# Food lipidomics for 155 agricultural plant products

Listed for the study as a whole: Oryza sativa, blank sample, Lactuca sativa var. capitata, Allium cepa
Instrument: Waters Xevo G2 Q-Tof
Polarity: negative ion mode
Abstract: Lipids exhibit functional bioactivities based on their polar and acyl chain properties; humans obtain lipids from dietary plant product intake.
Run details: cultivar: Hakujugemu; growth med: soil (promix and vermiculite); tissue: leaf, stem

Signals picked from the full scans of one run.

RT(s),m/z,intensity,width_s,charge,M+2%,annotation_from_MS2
285,969.5198,1.4e3,7,-,-,
285,874.5347,8.8e2,5,-,-,
286,994.6920,1.6e3,4,1,-,
288,768.5540,3.2e3,6,1,-,
289,180.8401,9.0e2,13,-,-,
290,860.6453,1.2e4,5,1,16,
290,850.6184,6.4e3,6,1,42,
290,877.6357,5.7e3,5,1,22,
290,814.6389,5.2e3,5,1,16,
290,974.6234,2.0e3,6,1,22,
290,176.8425,1.2e3,13,-,-,
290,912.6079,1.6e3,5,-,-,
291,508.4719,4.6e3,4,1,-,
292,856.6059,2.2e3,8,-,-,
293,857.6078,1.2e3,10,-,-,
294,758.6074,1.8e3,4,1,23,
294,776.6164,2.7e3,5,1,18,
294,840.5745,6.5e3,17,1,17,C46H84NO10P [M-H]-
294,997.5107,1.1e3,8,-,-,
294,109.0397,9.8e2,8,-,-,
295,439.4151,5.5e3,5,1,9,
296,450.3507,1.1e3,5,1,-,
296,761.6270,7.9e2,4,1,-,
297,935.5179,7.8e3,5,1,42,
298,858.6034,8.6e2,3,-,-,
299,788.6173,2.2e3,5,1,-,
299,842.6357,1.9e3,2,1,37,
299,952.5114,1.3e3,6,-,-,
299,859.6293,1.1e3,5,1,-,
300,832.6061,2.7e3,6,1,36,
300,997.5173,1.6e3,6,-,-,
300,999.5282,8.8e2,7,-,-,
300,996.6994,1.1e3,4,1,-,
300,767.5614,1.1e3,4,-,-,
301,996.7140,1.4e3,2,1,28,
301,531.4390,1.7e3,3,1,-,
301,842.5969,1.6e3,3,-,-,
301,854.5995,9.4e2,2,-,-,
301,997.5200,1.4e3,9,-,-,
301,943.6220,8.8e2,4,-,-,
301,800.5409,8.7e2,9,-,-,
302,997.6966,1.1e3,3,1,-,
302,531.4447,1.5e3,4,-,-,
302,998.5203,1.2e3,17,-,-,
303,828.6546,1.2e3,2,-,-,
303,874.6595,3.3e3,4,1,19,
303,926.6313,7.7e2,1,-,-,
303,864.6313,1.9e3,5,1,72,
303,891.6491,1.7e3,4,-,-,
303,544.4643,1.2e3,4,-,-,
304,988.6436,8.6e2,4,1,-,
304,833.5959,8.0e2,2,-,-,
304,543.4617,2.8e3,4,-,-,
304,955.5282,1.3e3,6,-,-,
305,892.6489,1.1e3,4,1,-,
305,770.5682,1.3e3,5,-,-,
305,972.5137,1.0e3,2,-,-,
305,842.5865,1.4e3,10,-,-,
305,999.5139,9.9e2,2,1,-,
305,109.0402,8.2e2,5,-,-,
305,503.4094,1.8e3,4,-,-,
306,971.5141,1.6e3,2,-,-,
306,953.5262,3.0e3,6,1,-,
307,854.5885,1.2e3,6,-,-,
307,197.8085,1.1e3,2,-,-,
308,967.6814,7.9e2,5,-,-,
308,855.5939,9.8e2,5,-,-,
309,969.5201,4.7e3,10,1,54,
309,843.5899,9.0e2,4,-,-,
309,971.5273,2.4e3,8,-,-,
310,867.5869,1.1e3,3,1,-,
310,453.4316,8.8e2,3,-,-,
310,877.6184,4.9e3,4,1,21,
310,609.5565,3.2e3,3,1,10,
310,100.9335,1.5e3,32,-,-,
310,158.9751,1.5e3,6,-,-,
310,690.5621,1.1e3,3,-,-,
310,180.8403,8.6e2,7,-,-,
310,884.5291,7.8e2,4,-,-,
310,865.6155,7.7e2,6,1,-,
311,841.5664,1.4e3,5,-,-,
311,802.6310,6.5e3,4,1,17,
311,698.5912,7.4e3,4,1,11,
311,715.5812,5.9e3,3,1,-,
311,688.5611,4.1e3,4,1,-,
311,652.5881,4.1e3,4,1,-,
311,812.5692,4.0e3,3,1,-,
312,972.7027,2.2e3,5,1,15,
312,178.8423,1.8e3,42,-,-,
312,395.3873,1.7e3,4,-,-,
312,973.7019,1.2e3,3,1,-,
312,1075.7036,1.0e3,4,1,-,
312,1005.5387,9.8e2,12,-,-,
313,1288.9264,2.4e3,6,1,-,
313,1545.1161,1.4e3,4,1,-,
313,176.8433,1.1e3,9,-,-,
314,1054.5188,1.1e3,5,-,-,
314,1083.4092,8.4e2,6,-,-,
316,937.5307,5.7e5,6,1,40,
316,951.5464,1.5e4,6,1,42,
